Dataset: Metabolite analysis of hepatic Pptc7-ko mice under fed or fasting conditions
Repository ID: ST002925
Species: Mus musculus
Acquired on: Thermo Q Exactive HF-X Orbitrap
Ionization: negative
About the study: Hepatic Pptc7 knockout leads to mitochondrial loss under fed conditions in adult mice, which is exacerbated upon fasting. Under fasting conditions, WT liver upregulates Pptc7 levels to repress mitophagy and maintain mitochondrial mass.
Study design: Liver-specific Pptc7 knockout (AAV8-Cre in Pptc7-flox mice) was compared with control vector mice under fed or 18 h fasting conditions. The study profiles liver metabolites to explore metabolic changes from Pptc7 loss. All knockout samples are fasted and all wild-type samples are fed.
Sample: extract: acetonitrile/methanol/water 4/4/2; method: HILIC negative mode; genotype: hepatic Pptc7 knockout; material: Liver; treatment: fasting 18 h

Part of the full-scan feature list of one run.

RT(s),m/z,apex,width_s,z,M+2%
878,124.0063,2.4e6,3,-,-
878,155.1248,1.3e6,4,-,-
878,134.0462,1.0e6,17,-,-
879,136.9348,6.9e5,14,-,-
879,84.9501,1.7e6,10,-,-
880,136.9902,2.3e6,6,-,-
882,103.0390,9.9e5,185,-,-
884,76.9689,1.2e6,60,-,-
884,214.9134,6.4e5,350,-,-
887,551.7685,2.3e6,288,-,-
889,136.9348,6.0e5,6,-,-
890,79.9563,4.0e6,6,-,-
890,111.9462,2.3e6,3,-,-
891,91.0291,1.2e6,16,-,-
891,155.0371,8.0e5,6,-,-
893,84.9501,1.5e6,6,-,-
894,413.8240,1.4e6,316,-,-
894,120.0372,1.1e6,9,-,-
895,79.9562,2.2e6,3,-,-
896,140.9852,1.3e6,3,-,-
896,172.9138,6.4e5,10,-,-
896,136.9347,5.9e5,4,-,-
899,172.9987,7.5e5,25,-,-
899,96.9686,2.2e6,8,-,-
899,155.0358,8.4e5,26,-,-
902,79.9563,5.3e6,3,-,-
902,124.0063,2.1e6,7,-,-
902,78.9580,9.7e5,50,-,-
902,154.9665,8.1e5,23,-,-
907,95.9791,1.4e6,81,-,-
908,79.9563,3.2e6,3,-,-
908,140.9852,1.2e6,3,-,-
908,154.9648,8.3e5,29,-,-
908,96.9685,1.9e6,3,-,-
911,154.9670,6.6e5,8,-,-
911,96.9685,1.9e6,6,-,-
912,140.9852,1.4e6,4,-,-
913,76.9689,1.1e6,9,-,-
914,136.9902,2.5e6,32,-,-
915,84.9501,1.6e6,38,-,-
916,140.9852,1.3e6,11,-,-
917,471.8820,7.9e5,9,-,-
918,79.9562,2.6e6,5,-,-
918,136.9902,2.5e6,8,-,-
920,91.0291,1.3e6,27,-,-
922,96.9686,1.9e6,17,-,-
925,88.0393,8.4e5,155,-,-
926,469.8851,3.4e6,425,1,-
926,490.8018,2.7e6,296,-,-
926,294.9419,1.8e6,425,-,-
926,547.8628,1.1e6,231,-,-
926,610.7896,7.7e5,57,-,-
926,451.8744,8.4e5,115,-,-
926,474.8405,7.7e5,12,1,-
927,140.9852,1.1e6,6,-,-
928,91.0291,1.1e6,9,-,-
929,76.9689,1.2e6,16,-,-
931,136.9902,2.6e6,8,-,-
931,140.9852,1.3e6,4,-,-
931,172.9140,6.9e5,10,-,-
931,124.0006,6.9e5,100,-,-
932,84.9501,1.4e6,3,-,-
935,74.0236,9.6e5,162,-,-
935,96.9685,1.8e6,23,-,-
935,91.0291,1.3e6,11,-,-
936,136.9349,7.4e5,70,-,-
937,111.9461,2.8e6,2,-,-
937,136.9902,2.7e6,4,-,-
937,124.0064,2.4e6,11,-,-
937,79.9563,5.6e6,5,-,-
940,155.0374,7.8e5,5,-,-
941,136.9902,2.3e6,7,-,-
941,140.9852,1.3e6,4,-,-
943,154.8753,2.6e6,19,-,-
943,172.8092,2.2e6,34,-,-
943,155.1245,2.2e6,49,-,-
943,173.1029,1.9e6,49,-,-
943,141.1232,9.3e5,49,-,-
945,393.9038,1.7e6,457,-,-
946,140.9851,1.1e6,8,-,-
946,96.9590,6.1e5,157,-,-
947,364.8888,1.9e6,229,-,-
947,232.6930,1.2e6,34,-,-
948,288.9087,2.7e6,468,-,-
948,237.9499,1.5e6,544,-,-
948,630.7440,1.3e6,294,-,-
950,210.9310,4.8e6,485,-,-
950,510.8096,2.7e6,282,-,-
950,154.9645,9.5e5,13,-,-
950,492.7988,8.6e5,160,-,-
951,431.8346,4.5e6,402,-,-
951,136.9902,2.7e6,14,-,-
951,414.8211,1.1e6,237,-,-
952,91.0290,1.1e6,5,-,-
952,196.9017,6.9e5,426,-,-
952,287.9113,1.0e6,455,-,-
953,295.8871,8.5e5,342,-,-
954,173.0001,6.7e5,12,-,-
956,553.7653,7.5e5,21,-,-
958,550.7689,5.5e6,315,-,-
958,412.8244,4.7e6,367,-,-
958,628.7461,3.0e6,285,1,-
958,236.9526,2.1e6,533,-,-
958,449.8454,1.3e6,291,-,-
959,154.8757,2.8e6,4,-,-
959,172.8097,2.6e6,4,-,-
959,232.6937,1.5e6,4,-,-
959,140.9073,1.2e6,4,-,-
959,155.1285,8.2e5,8,-,-
959,173.1076,7.6e5,4,-,-
959,310.5454,6.5e5,21,-,-
961,91.0291,1.1e6,8,-,-
963,78.9580,6.2e5,66,-,-
963,84.9501,1.6e6,31,-,-
966,352.8570,2.3e6,416,-,-
966,172.9976,7.7e5,17,-,-
967,155.9460,2.3e6,494,1,-
967,155.0353,9.1e5,49,-,-
967,91.0291,1.1e6,5,-,-
968,140.9852,1.2e6,2,-,-
969,140.9851,1.3e6,3,-,-
970,154.9665,8.6e5,21,-,-
971,84.9501,1.6e6,22,-,-
972,140.9852,1.3e6,2,-,-
975,91.0291,1.1e6,10,-,-
975,172.9139,6.8e5,31,-,-
976,76.9689,1.2e6,32,-,-
977,136.9902,2.6e6,22,-,-
978,140.9852,1.4e6,10,-,-
979,73.0284,9.9e5,153,-,-
980,91.0291,1.0e6,3,-,-
982,366.8855,9.4e5,175,1,-
983,91.0291,1.1e6,8,-,-
983,154.9650,9.2e5,26,-,-
983,209.9335,1.3e6,476,-,-
984,293.9449,2.5e6,481,-,-
984,353.8566,5.8e5,261,-,-
985,95.9791,1.5e6,81,-,-
986,120.0373,1.2e6,66,-,-
986,172.9996,7.7e5,17,-,-
991,91.0290,1.1e6,3,-,-
991,136.9348,6.8e5,17,-,-
992,103.0390,9.4e5,80,-,-
992,155.1285,6.4e5,9,-,-
993,84.9501,1.5e6,16,-,-
993,140.9852,1.4e6,14,-,-
995,286.9117,6.1e6,469,-,-
995,294.8878,5.8e6,461,-,-
995,156.9432,1.5e6,478,-,-
995,688.7129,1.3e6,195,-,-
995,511.8090,8.2e5,131,-,-
996,91.0291,1.1e6,35,-,-
996,95.9791,1.7e6,67,-,-
999,136.9902,2.5e6,12,-,-
1000,140.9852,1.4e6,8,-,-
1001,76.9689,1.3e6,27,-,-
1001,154.9656,8.8e5,18,-,-
1001,274.8796,1.7e6,483,-,-
1002,491.8012,1.1e6,249,-,-
1002,155.0378,6.3e5,9,-,-
1003,174.9606,2.5e6,516,-,-
1004,96.9685,1.3e6,122,-,-
1005,172.9163,8.0e5,74,-,-
1010,140.9852,1.2e6,7,-,-
1011,136.9902,2.4e6,6,-,-
1011,136.9349,6.4e5,7,-,-
1013,155.0373,8.2e5,10,-,-
1013,173.0001,6.7e5,9,-,-
1015,136.9348,6.5e5,13,-,-
1019,448.8458,4.1e6,399,-,-
1019,373.8639,1.4e6,405,-,-
1020,140.9852,1.3e6,2,-,-
1021,84.9501,1.5e6,141,-,-
1021,101.0233,7.9e5,287,-,-
1021,155.0355,9.4e5,13,-,-
1021,433.8311,8.7e5,147,-,-
1021,172.9979,8.2e5,16,-,-
1022,76.9689,1.2e6,21,-,-
1025,189.1237,8.3e5,8,-,-
1027,313.8976,1.2e6,293,-,-
1027,370.9221,1.6e6,412,-,-
1033,140.9852,1.3e6,11,-,-
1033,214.9679,1.1e6,489,-,-
1034,91.0291,1.2e6,8,-,-
1034,115.0390,6.0e5,10,-,-
1035,136.9349,6.5e5,20,-,-
1035,124.0006,5.9e5,135,-,-
1036,319.0631,1.4e6,7,-,-
1036,227.1008,2.1e6,7,1,-
1036,213.0851,1.4e6,8,1,-
1036,241.0856,1.3e6,7,-,-
1036,305.0474,7.6e5,8,-,-
1036,227.0700,7.4e5,8,-,-
1038,154.9671,8.0e5,5,-,-
1039,172.9137,6.1e5,6,-,-
1042,76.9689,1.1e6,12,-,-
1043,91.0291,1.2e6,26,-,-
1044,140.9852,1.4e6,23,-,-
1044,154.9649,9.0e5,9,-,-
1044,172.9165,7.9e5,29,-,-
